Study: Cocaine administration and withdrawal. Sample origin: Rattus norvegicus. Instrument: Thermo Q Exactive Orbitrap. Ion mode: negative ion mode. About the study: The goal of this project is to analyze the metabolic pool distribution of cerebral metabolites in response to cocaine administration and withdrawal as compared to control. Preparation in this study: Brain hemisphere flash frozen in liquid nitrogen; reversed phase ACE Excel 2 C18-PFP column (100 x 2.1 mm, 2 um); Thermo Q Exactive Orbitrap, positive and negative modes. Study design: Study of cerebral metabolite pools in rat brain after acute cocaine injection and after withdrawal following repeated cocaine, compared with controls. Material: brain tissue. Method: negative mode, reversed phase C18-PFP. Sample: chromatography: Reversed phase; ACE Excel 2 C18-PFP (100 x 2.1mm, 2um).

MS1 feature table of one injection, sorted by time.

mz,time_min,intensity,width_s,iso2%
768.9,5.23,1.0e4,5,-
684.8,5.23,9.9e3,5,-
488.3,5.23,9.9e3,2,-
512.7,5.23,9.7e3,6,-
466.7,5.23,9.1e3,3,-
244.2,5.23,8.4e3,2,-
524.4,5.23,7.6e3,5,-
414.4,5.23,7.4e3,4,-
814.0,5.23,7.2e3,3,-
853.0,5.23,6.5e3,10,-
708.2,5.23,5.9e3,5,-
197.2,5.23,5.6e3,8,-
587.4,5.23,5.4e3,4,-
435.2,5.24,3.2e4,2,-
442.5,5.24,2.3e4,2,-
325.9,5.24,2.1e4,3,-
259.0,5.24,2.0e4,2,-
101.1,5.24,1.8e4,2,-
794.3,5.24,1.8e4,2,-
475.6,5.24,1.5e4,2,-
656.2,5.24,1.3e4,3,-
791.9,5.24,1.1e4,5,-
885.1,5.24,1.1e4,5,-
719.8,5.24,9.2e3,4,-
932.4,5.24,7.9e3,2,-
849.1,5.24,7.9e3,5,-
891.1,5.24,7.9e3,5,-
373.2,5.24,7.7e3,2,-
165.1,5.24,7.1e3,5,-
934.8,5.24,6.6e3,5,-
732.0,5.24,6.3e3,5,-
352.3,5.24,6.2e3,4,-
968.2,5.24,5.5e3,4,-
317.3,5.25,1.6e4,3,-
738.5,5.25,1.6e4,5,-
365.2,5.25,1.5e4,2,-
395.2,5.25,1.5e4,1,-
440.5,5.25,1.5e4,3,-
565.3,5.25,1.1e4,7,-
994.6,5.25,1.1e4,3,-
805.7,5.25,1.0e4,4,-
880.3,5.25,1.0e4,7,-
790.0,5.25,9.1e3,7,-
702.2,5.25,8.6e3,3,-
876.9,5.25,8.6e3,4,-
534.3,5.25,7.6e3,7,-
515.6,5.25,7.1e3,3,-
654.9,5.25,7.0e3,3,-
980.8,5.25,6.8e3,4,-
209.0,5.25,5.5e3,3,-
723.4,5.25,5.4e3,4,-
903.6,5.25,2.9e4,5,-
341.2,5.25,2.4e4,2,-
293.3,5.25,2.3e4,2,-
810.3,5.25,2.2e4,3,-
977.9,5.25,2.0e4,5,-
715.5,5.25,1.7e4,4,-
882.2,5.25,1.6e4,2,-
428.3,5.25,1.5e4,2,-
926.1,5.25,1.4e4,3,-
856.4,5.25,1.3e4,4,-
917.3,5.25,1.3e4,3,-
629.3,5.25,1.3e4,2,-
853.8,5.25,1.3e4,4,-
659.3,5.25,1.1e4,4,-
865.7,5.25,1.1e4,2,-
294.4,5.25,1.0e4,2,-
757.0,5.25,9.7e3,3,-
957.2,5.25,7.9e3,3,-
840.5,5.25,7.5e3,2,-
376.3,5.25,6.5e3,3,-
269.3,5.26,2.5e4,3,-
567.3,5.26,2.4e4,4,-
854.7,5.26,1.8e4,3,-
230.2,5.26,1.4e4,3,-
401.1,5.26,1.3e4,4,-
485.3,5.26,8.4e3,4,-
942.4,5.26,7.8e3,5,-
913.1,5.26,6.8e3,4,-
521.5,5.26,6.1e3,2,-
898.3,5.26,5.6e3,5,-
822.7,5.27,3.0e4,3,-
893.6,5.27,2.6e4,2,-
359.3,5.27,2.5e4,3,-
940.3,5.27,2.2e4,4,-
877.9,5.27,1.9e4,4,-
415.2,5.27,1.8e4,7,-
264.4,5.27,1.5e4,2,-
884.1,5.27,1.2e4,5,-
518.6,5.27,1.0e4,2,-
323.3,5.27,9.7e3,3,-
794.6,5.27,9.3e3,2,-
492.5,5.27,8.4e3,2,-
851.2,5.27,6.9e3,4,-
739.4,5.27,6.6e3,5,-
351.1,5.27,6.6e3,2,-
826.4,5.27,6.2e3,2,-
608.7,5.27,5.4e3,4,-
905.0,5.27,2.3e4,3,-
645.4,5.27,1.7e4,5,-
369.2,5.27,1.1e4,6,-
804.4,5.27,1.1e4,7,-
953.2,5.27,1.0e4,3,-
429.3,5.27,1.0e4,3,-
113.0,5.27,9.3e3,5,-
307.2,5.27,9.3e3,4,-
641.2,5.27,9.1e3,2,-
460.9,5.27,9.0e3,2,-
373.6,5.27,7.0e3,3,-
734.5,5.27,5.6e3,4,-
909.0,5.28,3.3e4,6,-
951.2,5.28,2.7e4,7,-
287.3,5.28,2.6e4,2,-
274.3,5.28,1.7e4,3,-
832.1,5.28,1.7e4,4,-
478.5,5.28,1.5e4,3,-
852.1,5.28,1.3e4,4,-
829.3,5.28,1.2e4,5,-
372.3,5.28,1.1e4,3,-
371.2,5.28,1.1e4,4,-
491.2,5.28,1.1e4,2,-
956.5,5.28,1.0e4,2,-
864.3,5.28,1.0e4,3,-
865.2,5.28,9.7e3,2,-
270.3,5.28,9.1e3,5,-
847.4,5.28,8.5e3,2,-
929.4,5.28,8.4e3,4,-
796.5,5.28,8.1e3,3,-
410.4,5.28,7.7e3,4,-
728.3,5.28,7.6e3,2,-
841.1,5.28,7.4e3,2,-
623.5,5.28,6.5e3,3,-
695.0,5.28,5.5e3,4,-
542.3,5.29,2.6e4,1,-
722.7,5.29,1.6e4,2,-
606.9,5.29,1.6e4,4,-
758.5,5.29,1.4e4,3,-
513.1,5.29,1.3e4,7,-
717.3,5.29,1.2e4,2,-
681.4,5.29,1.1e4,3,-
926.6,5.29,1.1e4,6,-
473.3,5.29,9.6e3,5,-
752.4,5.29,7.0e3,4,-
744.6,5.29,6.3e3,12,-
776.4,5.29,6.2e3,5,-
418.4,5.29,6.0e3,5,-
456.4,5.29,5.9e3,2,-
518.3,5.29,3.6e4,1,-
904.1,5.29,3.6e4,3,-
639.2,5.29,3.1e4,1,-
421.4,5.29,2.5e4,2,-
397.1,5.29,2.5e4,4,-
682.6,5.29,1.8e4,2,-
927.5,5.29,1.8e4,4,-
800.5,5.29,1.6e4,3,-
449.3,5.29,1.2e4,6,-
712.5,5.29,8.9e3,4,-
930.0,5.29,8.7e3,4,-
684.4,5.29,8.6e3,2,-
450.5,5.29,8.3e3,1,-
161.1,5.29,6.9e3,7,-
364.4,5.29,6.6e3,1,-
690.9,5.29,6.4e3,1,-
824.8,5.29,6.1e3,3,-
470.2,5.30,3.7e4,1,-
353.2,5.30,3.0e4,1,-
879.3,5.30,1.9e4,5,-
615.2,5.30,1.7e4,1,-
862.6,5.30,1.2e4,2,-
631.1,5.30,1.1e4,2,-
598.2,5.30,1.0e4,2,-
426.2,5.30,1.0e4,3,-
700.3,5.30,9.0e3,3,-
451.5,5.30,6.7e3,3,-
483.4,5.31,2.4e4,2,-
482.1,5.31,1.9e4,1,-
321.2,5.31,1.5e4,2,-
427.3,5.31,1.3e4,3,-
920.1,5.31,1.2e4,3,-
756.5,5.31,1.1e4,2,-
651.3,5.31,9.6e3,7,-
665.4,5.31,7.2e3,3,-
517.4,5.31,2.8e4,8,-
860.6,5.31,2.7e4,2,-
516.4,5.31,2.3e4,3,-
552.7,5.31,2.2e4,2,-
916.7,5.31,2.1e4,4,-
647.1,5.31,1.8e4,3,-
93.1,5.31,1.8e4,1,-
604.5,5.31,1.6e4,3,-
393.3,5.31,1.2e4,2,-
584.3,5.31,1.1e4,3,-
511.9,5.31,1.0e4,2,-
551.5,5.31,9.5e3,3,-
183.2,5.31,9.4e3,3,-
368.4,5.31,8.9e3,3,-
231.3,5.31,8.3e3,4,-
837.3,5.31,7.9e3,2,-
340.6,5.31,7.6e3,2,-
109.0,5.31,6.2e3,3,-
